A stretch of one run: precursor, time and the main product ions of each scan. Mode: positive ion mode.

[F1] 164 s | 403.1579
182.0401 9
207.1586 8
213.0726 21
216.0336 10
220.0957 100
221.1109 13
223.0633 9
245.1183 9
272.1192 8
364.1674 8

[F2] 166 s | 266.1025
178.0459 29
193.0689 7
202.0837 9
203.0797 11
204.0637 100
205.0703 13
212.9330 6
215.0299 5
220.0966 10
248.0905 8

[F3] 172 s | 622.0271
260.0792 19
331.2122 20
357.1026 18
391.9549 20
419.0713 20
467.1292 16
471.1040 20
525.2825 26
558.0167 28
622.0323 100

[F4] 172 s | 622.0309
293.1711 22
309.1637 16
322.1939 17
357.1460 17
462.1432 15
463.1402 27
469.1079 21
506.8743 16
539.9971 33
622.0242 100

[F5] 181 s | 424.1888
191.0937 16
220.0999 24
255.1099 16
278.0592 12
286.1018 14
297.0309 14
323.9654 13
353.0433 16
400.1097 12
424.1896 100

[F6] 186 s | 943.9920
309.9761 16
417.2415 15
451.4875 12
480.4883 15
481.2115 15
556.7360 13
656.1932 18
658.9629 16
787.9554 12
943.9954 100

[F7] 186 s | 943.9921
219.1145 7
311.0725 7
365.1264 12
394.8971 7
702.5861 7
707.3536 7
748.9689 8
908.3248 8
921.9987 12
943.9907 100

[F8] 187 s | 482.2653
189.1644 34
194.0876 33
230.9679 38
249.0211 35
280.8085 40
292.9832 49
323.1257 32
327.0084 52
374.1108 34
482.2642 100

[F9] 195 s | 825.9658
310.1819 14
407.0202 13
459.1894 13
485.0809 11
551.8180 14
576.5153 11
622.1130 12
672.7764 11
701.4937 14
825.9714 100

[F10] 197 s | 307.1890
179.0679 10
202.1011 22
203.1740 10
204.0746 10
215.8940 14
247.0921 9
257.1166 9
273.0352 9
280.9871 10
307.1855 100

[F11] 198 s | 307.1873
198.1033 6
229.0401 7
243.0399 8
244.1059 6
256.9213 8
270.1066 7
275.1656 6
275.2281 10
289.1732 6
307.1877 100

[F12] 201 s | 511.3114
213.1256 100
214.1176 18
240.0567 20
270.0357 18
322.0095 18
327.0836 22
383.0863 21
384.9961 18
389.0952 24
446.1759 17

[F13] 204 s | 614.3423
185.1060 23
226.0271 19
255.9855 21
297.1548 19
298.0663 21
359.0201 22
379.1735 20
380.8463 21
481.0911 25
614.3415 100

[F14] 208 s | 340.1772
194.0758 86
207.0539 90
226.0208 64
256.2598 74
279.0364 96
282.0919 87
305.1073 71
307.1182 100
326.0055 69
337.6745 71

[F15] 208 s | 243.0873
170.0723 21
172.0853 69
198.0645 100
199.1065 12
200.0833 18
216.0772 69
217.0869 16
218.0915 12
238.1105 13
243.0842 73

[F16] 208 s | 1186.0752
265.0683 45
282.9797 19
487.1964 17
561.2128 19
793.0046 15
837.5295 18
943.9952 100
944.9876 20
945.9640 17
974.5172 17

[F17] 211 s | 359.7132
216.1206 71
217.1227 86
217.1661 70
240.1115 89
247.8128 83
255.1601 73
277.0939 86
296.0519 74
321.1129 77
337.1781 100

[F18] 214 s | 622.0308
214.0521 16
268.8345 12
377.0943 15
463.1323 12
467.0483 13
520.0010 14
521.3448 13
539.9991 13
544.2150 20
622.0284 100

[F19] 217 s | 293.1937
178.0524 34
180.0218 36
193.1269 38
201.0260 24
212.0926 43
218.8993 36
219.1197 28
230.1028 100
248.1129 72
257.1140 27

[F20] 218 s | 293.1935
184.1230 13
194.0826 15
212.0958 26
214.0995 10
216.1204 10
230.1052 100
239.1005 14
248.1155 80
249.1391 10
257.1170 48

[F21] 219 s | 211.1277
194.0853 100
197.0634 60

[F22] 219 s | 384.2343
178.1189 4
183.1476 54
184.1522 11
205.1312 100
212.0943 3
367.2242 11
376.2238 6

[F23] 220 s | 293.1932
175.1080 26
190.1216 11
204.0775 13
212.0964 42
230.1060 100
231.1095 16
241.9982 14
248.1158 85
249.0058 11
257.1243 17

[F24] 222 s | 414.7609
221.0918 26
233.0834 100
252.0571 35
283.0785 38
287.9674 27
301.1789 26
309.0468 25
338.6507 43
343.1052 26
412.1959 29

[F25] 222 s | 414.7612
199.0875 57
220.0987 51
233.0743 100
241.1192 49
267.0630 49
288.0440 65
327.0376 45
350.2195 51
387.2746 49
412.3621 50

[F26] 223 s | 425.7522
174.0801 100
212.9874 60
214.9156 51
231.0403 62
251.0770 49
266.0791 94
305.1099 58
388.8792 50
391.1872 71
403.2130 59

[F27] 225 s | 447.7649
240.1140 82
269.0638 72
271.1397 74
277.1214 89
303.1107 77
306.1512 100
334.0199 74
350.1319 99
401.1330 93
403.6989 93

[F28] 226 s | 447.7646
196.0855 31
257.1458 100
268.0898 59
277.9440 34
279.1402 39
283.1818 35
324.1195 37
332.1764 30
354.0741 33
370.0692 33

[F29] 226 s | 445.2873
177.1053 57
234.1220 62
241.8484 52
247.0152 53
282.0956 51
284.1473 70
331.0582 62
359.1853 72
425.7258 100
435.7009 58

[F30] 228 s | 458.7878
195.1236 90
253.0847 82
281.1294 87
282.9566 100
283.0347 68
295.1994 70
303.0766 70
394.0706 91
398.2595 83
407.0922 97

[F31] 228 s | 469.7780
251.0781 49
278.0988 65
282.9650 64
306.9202 70
334.8174 62
351.0766 50
375.2056 58
403.4856 53
447.2308 100
453.3034 61

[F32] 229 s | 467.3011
262.1261 100
282.1194 52
283.1765 56
296.2053 54
321.2396 50
335.1306 65
341.0419 47
348.9299 54
447.2334 48
464.1828 68

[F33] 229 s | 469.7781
180.0642 71
272.8664 100
280.0008 86
286.0223 93
286.8108 81
351.1808 65
376.7536 66
380.1558 74
382.1825 79
451.2094 69

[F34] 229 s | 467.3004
201.1594 91
213.1239 100
239.0558 71
244.1760 72
378.8387 85
404.1417 70
447.0291 75
447.1244 66
447.2405 95
457.0639 82

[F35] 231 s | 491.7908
177.1117 77
201.1345 79
221.1405 96
240.1023 87
255.1509 71
307.1541 73
333.1826 71
385.0374 79
471.2451 100
479.2473 90

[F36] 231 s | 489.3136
221.1392 100
249.1154 84
279.8819 62
316.9753 83
320.0131 65
341.0907 68
344.9668 68
375.2010 92
380.8871 63
469.7560 91

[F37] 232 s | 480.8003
177.1156 57
253.0152 79
265.0737 64
313.9771 73
328.1660 69
408.1203 76
414.1404 100
424.9462 67
425.0854 60
437.2354 63

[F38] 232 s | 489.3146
187.0401 78
211.0996 80
241.1192 80
260.1173 100
310.1807 81
312.0808 86
388.1149 77
408.8994 77
412.8192 79
416.0598 76

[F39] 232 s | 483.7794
235.1675 80
293.0910 85
318.9683 80
329.1704 73
353.0675 70
359.0248 100
374.2557 76
387.0935 77
414.2415 85
417.0053 75

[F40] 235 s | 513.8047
211.1011 47
238.0744 47
264.1837 48
279.1275 44
283.1750 47
349.1960 52
357.2458 53
375.1993 47
463.2678 100
479.2520 67

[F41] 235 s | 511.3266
177.1105 49
213.1216 44
239.1493 48
331.1678 100
351.2003 47
395.9887 43
404.9868 56
409.9409 56
441.0070 50
450.1695 49

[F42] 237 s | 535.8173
177.1192 48
225.0776 53
240.1090 100
265.1670 78
291.1723 48
309.1862 63
347.0779 74
389.3073 55
433.0576 59
476.2161 44

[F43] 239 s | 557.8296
177.1144 83
218.0927 80
221.1391 83
229.0200 91
319.6591 90
323.1541 90
419.2296 94
432.4030 100
497.4910 92
556.3156 98

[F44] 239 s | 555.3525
177.1096 100
240.1096 73
283.1721 47
337.1076 45
337.1404 40
373.0842 47
384.8918 40
464.4986 39
500.2584 37
503.5365 49

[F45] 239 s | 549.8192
177.1118 59
206.0511 63
265.1613 55
375.1851 100
400.2476 58
401.2782 59
424.4706 82
426.0772 72
508.3053 83
523.2567 58

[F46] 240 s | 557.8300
221.1503 80
286.1317 73
309.1848 100
332.9316 70
344.1089 80
345.2050 73
351.9478 95
422.1080 83
445.0433 82
463.2409 77

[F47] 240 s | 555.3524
177.1139 95
243.9377 68
263.0548 100
284.1803 85
342.0475 72
443.7435 72
457.1473 67
465.8339 82
517.1652 67
551.3265 72

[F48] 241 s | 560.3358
167.0989 35
286.1319 43
319.9097 44
359.2156 38
362.9816 35
424.0926 32
424.4838 36
542.4871 32
557.7999 100
558.2924 39

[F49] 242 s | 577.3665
177.1126 100
186.1189 65
222.1438 56
233.0949 49
328.1620 52
386.9288 55
388.4765 52
422.8614 55
464.2598 62
569.2986 49

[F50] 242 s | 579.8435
177.1158 100
199.1129 84
210.1138 100
223.1602 81
252.0875 72
402.0755 85
463.1883 79
471.0174 69
519.1718 81
577.3314 82

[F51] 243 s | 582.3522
177.1127 100
330.9637 55
339.8883 51
361.1866 67
386.8588 44
424.4730 75
438.2127 46
444.4204 72
498.4944 61
503.2544 53

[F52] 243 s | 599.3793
177.1074 74
188.1026 49
221.1403 100
222.1431 59
261.1285 45
309.1903 77
329.2097 72
334.0535 46
428.6661 52
466.0022 46

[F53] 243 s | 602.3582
178.1231 78
210.1196 80
219.1254 100
221.1365 78
260.9721 70
265.1675 86
309.1882 82
383.8994 73
397.2465 72
569.3439 85

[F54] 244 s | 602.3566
283.1780 100
381.1571 64
431.8867 79
439.0887 79
444.1666 78
453.9967 66
456.8999 66
521.5099 68
526.2672 70
600.2553 88

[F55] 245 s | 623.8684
188.0992 10
210.1144 8
231.0788 9
254.1422 9
328.6827 8
374.1279 12
443.7315 7
505.1247 8
510.2891 8
622.0322 100

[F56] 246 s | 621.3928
178.1146 72
221.1392 71
283.1722 100
355.2342 56
413.0818 56
424.4593 82
479.2584 56
500.1476 65
533.1074 66
589.5533 59

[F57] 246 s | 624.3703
199.1295 19
217.0794 14
221.1374 33
223.0523 14
439.8955 17
467.0495 21
474.9646 16
507.2181 16
592.0356 16
622.0319 100

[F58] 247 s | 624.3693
188.0982 34
213.1270 26
273.9998 36
306.9926 33
410.8678 26
447.1553 26
501.9386 27
540.0229 35
569.9210 27
622.0292 100

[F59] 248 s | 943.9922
187.1084 13
542.8201 13
615.9619 13
643.9165 10
651.0104 10
652.5883 9
655.6881 10
840.6096 13
852.9919 10
943.9916 100

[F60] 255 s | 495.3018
218.1026 85
235.1025 59
243.1002 63
292.8187 58
332.1940 71
368.8956 100
401.1767 55
402.1969 66
437.2216 72
481.2644 89

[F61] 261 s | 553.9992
328.1755 80
405.0023 85
460.2512 88
514.3072 97
519.2678 81
526.2817 84
528.9554 89
533.2817 98
548.3172 100
548.8123 92

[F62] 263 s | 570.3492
166.0900 54
177.1054 88
210.1105 53
287.1447 63
368.4519 65
393.2130 98
419.2241 100
437.2293 68
448.6988 54
557.2977 53

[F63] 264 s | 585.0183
177.1201 75
178.8892 86
199.1044 91
263.1587 88
319.1273 78
370.0934 100
431.6645 90
446.7173 85
482.1395 83
541.1060 75

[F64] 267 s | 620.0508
221.1363 100
368.1653 46
424.4763 71
469.1892 56
472.5583 59
479.2418 62
535.7072 46
545.2723 47
563.7272 55
570.8204 44

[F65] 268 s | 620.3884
175.0824 88
177.1138 75
188.1008 81
292.1356 83
352.8707 80
396.4590 100
399.1594 78
413.2889 74
438.9880 73
513.0821 86

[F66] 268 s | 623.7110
233.0685 9
315.1214 8
372.1966 10
434.0582 8
498.5005 9
504.2654 9
575.4805 11
581.9394 11
604.3074 15
622.0308 100

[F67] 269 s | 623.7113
169.0999 9
209.0916 10
302.7988 8
379.0088 10
388.0663 8
451.3739 10
477.0007 8
520.7352 10
600.3456 13
622.0295 100

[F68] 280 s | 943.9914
220.1390 10
356.8627 11
433.4879 9
588.2897 10
683.7018 9
688.9171 12
825.1195 13
832.9970 10
838.4586 9
943.9953 100

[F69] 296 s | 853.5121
177.1119 43
219.1167 20
221.1407 44
232.1261 24
327.1929 26
349.1727 25
400.1267 20
481.2751 26
807.9940 100
809.0157 35

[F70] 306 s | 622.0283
208.9977 19
214.0630 14
237.8529 15
247.1046 19
280.1540 16
327.2042 15
350.1948 16
408.0315 14
452.9425 16
622.0276 100

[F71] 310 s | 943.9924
325.1658 16
417.1640 18
453.8867 17
572.9531 19
665.8133 14
699.7010 20
702.9351 14
761.9502 14
786.2479 16
943.9984 100

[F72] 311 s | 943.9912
356.1518 100
408.1321 85
545.4085 85
607.4745 82
677.9838 65
683.3072 74
687.3069 68
825.1865 65
836.8226 77
908.9437 68

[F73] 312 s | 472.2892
179.0237 17
186.0738 100
191.1372 19
203.0845 26
205.1963 17
220.0055 18
285.1884 20
408.2776 23
436.2621 22
454.2812 33

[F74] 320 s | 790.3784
213.0597 10
241.0951 8
267.1224 37
387.1800 61
388.1776 20
389.1855 9
409.1609 100
500.0869 6
541.0306 6
769.2127 6

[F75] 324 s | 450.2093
188.1432 21
189.1426 8
263.1554 8
270.1489 22
300.9945 8
330.1643 16
331.1859 13
390.1873 100
391.1965 8
450.2133 46

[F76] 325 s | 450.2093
171.1159 16
188.1388 22
189.1534 15
206.1570 19
240.1065 13
270.1434 31
330.1658 39
390.1901 100
391.2015 17
450.2086 77

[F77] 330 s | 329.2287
185.1228 8
203.9959 9
213.0474 13
241.1673 9
245.1075 7
274.8969 12
300.1420 8
313.3018 9
327.1995 7
329.2273 100

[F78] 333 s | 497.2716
269.1296 7
331.2206 7
351.2115 14
387.2156 8
389.2224 7
406.9120 9
444.2283 7
479.2774 7
495.2759 34
497.2717 100

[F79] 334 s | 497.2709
220.1110 13
282.1831 13
298.1353 14
329.1805 13
340.7939 13
387.2142 31
459.0501 13
465.2633 14
495.2735 30
497.2670 100

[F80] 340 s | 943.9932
268.8339 14
397.1397 16
427.2346 17
537.2449 20
550.6002 22
623.9473 14
842.4260 18
842.6738 15
884.4871 15
943.9985 100

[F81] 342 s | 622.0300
185.1252 14
245.1537 39
248.9848 12
273.0496 11
284.1468 12
448.8507 12
495.0605 11
564.9779 17
570.0793 12
622.0265 100

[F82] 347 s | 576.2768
245.0912 16
306.9361 18
378.9704 15
396.2129 27
456.2372 76
457.2437 65
516.2587 100
517.2592 51
518.2629 21
576.2775 37

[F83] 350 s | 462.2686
173.0819 30
211.1293 22
217.1100 67
220.9932 14
255.1604 49
256.1597 27
345.1510 41
401.2141 13
445.2386 100
446.2409 18

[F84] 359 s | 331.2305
194.8747 7
201.1341 5
212.2422 5
221.1398 5
233.1884 20
268.2639 100
269.2675 36
270.2666 9
312.1715 7
313.2130 6

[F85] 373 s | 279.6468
181.0203 46
184.0697 97
192.9566 31
205.0866 26
221.0474 33
240.0996 100
241.1093 43
244.1072 27
251.0211 26
263.1666 25

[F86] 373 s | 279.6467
181.0252 33
184.0724 66
192.9639 15
203.1076 31
219.0608 18
228.9787 25
240.0979 100
244.0205 27
260.1708 25
277.1768 19

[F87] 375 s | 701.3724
250.1649 3
337.2888 3
367.9589 3
479.1954 4
487.1750 3
539.3207 8
540.3251 3
543.1649 3
664.2668 3
701.3687 100

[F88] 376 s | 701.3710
276.1028 9
322.2325 19
434.2777 11
451.2407 9
463.2134 10
502.9918 9
547.1531 10
582.2958 11
699.4533 9
701.3687 100

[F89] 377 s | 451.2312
204.1446 10
225.0997 17
242.1297 20
268.1061 16
324.2011 19
350.1850 21
351.1894 14
353.2478 100
354.2493 21
451.2306 30

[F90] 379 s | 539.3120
240.1023 5
337.2729 11
455.1838 4
473.2003 5
483.2477 100
484.2467 6
502.2588 4
502.3291 16
503.3348 4
539.3123 3

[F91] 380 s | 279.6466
181.0247 23
184.0760 100
192.9561 47
210.9777 47
224.1080 23
226.0163 20
228.9770 30
240.0990 49
250.1189 25
254.9927 36

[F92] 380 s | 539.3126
337.2742 11
473.1988 8
483.2469 100
484.2538 4
499.2102 3
502.2617 6
502.3293 14
503.3325 4
509.7763 5

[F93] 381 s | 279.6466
184.0760 38
206.0867 33
210.9631 83
218.0332 28
228.9808 99
240.0995 53
241.1024 100
246.9981 23
254.9935 33
265.0690 26

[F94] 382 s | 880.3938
305.2511 4
391.2881 4
438.2719 4
439.2631 4
529.7210 4
706.9937 4
760.3524 6
820.3677 25
821.3736 10
880.3937 100

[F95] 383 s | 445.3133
272.2036 7
287.1576 6
361.1356 7
362.1875 10
363.1864 11
365.2029 8
401.0865 6
406.0299 7
407.1812 6
445.3138 100

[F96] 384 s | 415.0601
175.0430 28
188.0105 10
202.0664 10
230.0633 100
231.0882 10
232.0526 11
236.9492 11
248.0726 10
296.2999 12
320.1070 11

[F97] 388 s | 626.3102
192.0638 100
229.1581 13
325.0865 10
371.2267 11
387.1382 9
423.0290 13
455.1902 9
585.3215 8
623.3149 11
623.3718 12

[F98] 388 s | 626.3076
191.1450 9
192.0665 100
210.0744 22
321.1155 13
337.2816 20
350.1106 11
493.2167 10
541.0352 9
569.0393 11
588.2658 14

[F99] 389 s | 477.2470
218.0811 11
313.2735 51
314.2770 14
325.2650 10
397.1772 34
399.1894 11
415.2231 27
433.2277 62
434.2287 25
477.2460 100

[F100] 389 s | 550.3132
173.1395 4
218.9539 4
233.9630 4
288.0839 4
319.2623 6
337.2725 100
338.2773 33
378.2994 12
489.1516 5
514.2178 4

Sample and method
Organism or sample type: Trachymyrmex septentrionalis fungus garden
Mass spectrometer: maXis
Method: C18 reversed phase, ESI, maXis Q-TOF
Material: fungus garden
Extract: dichloromethane/methanol
Study: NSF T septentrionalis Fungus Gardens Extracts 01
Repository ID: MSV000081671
